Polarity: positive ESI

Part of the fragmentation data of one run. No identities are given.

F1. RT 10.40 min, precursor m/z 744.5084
117.090:85
205.089:91
289.093:78
292.178:88
317.315:78
322.726:101
331.081:78
387.219:121
493.302:82
725.509:157
726.176:98
726.482:78
740.828:140
744.504:1000

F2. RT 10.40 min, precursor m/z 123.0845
82.933:471
83.057:618
95.086:1000
105.068:559

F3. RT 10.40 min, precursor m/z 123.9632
82.063:258
83.057:427
102.958:191
123.960:1000

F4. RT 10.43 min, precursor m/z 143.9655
121.965:1000
131.960:377

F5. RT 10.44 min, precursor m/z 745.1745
90.965:67
235.157:72
278.927:60
306.203:60
325.223:70
371.239:92
496.826:58
699.989:62
741.761:60
742.018:62
742.861:62
743.248:85
743.521:164
745.181:1000

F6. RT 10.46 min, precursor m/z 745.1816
231.128:48
286.904:46
339.690:50
512.681:44
571.395:63
632.329:45
657.781:44
670.470:45
742.252:48
742.517:124
743.192:123
743.391:53
743.521:217
745.175:1000

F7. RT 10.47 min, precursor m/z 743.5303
206.145:280
248.172:280
299.857:328
308.210:304
319.759:280
322.712:280
437.303:288
525.351:312
582.253:272
590.065:312
726.569:376
739.526:312
741.518:304
743.520:1000

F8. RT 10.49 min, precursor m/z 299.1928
115.962:1000
129.001:935
166.077:516
173.079:548
195.124:968
225.066:580
239.150:516
254.202:645
259.169:613
260.068:613
273.166:903
283.161:580
293.978:580
297.141:677

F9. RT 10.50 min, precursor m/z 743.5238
214.138:584
225.167:631
264.184:569
306.205:539
400.957:708
415.943:508
603.978:492
612.408:1000
613.396:523
681.557:508
682.626:523
728.494:539
741.368:815
743.523:815
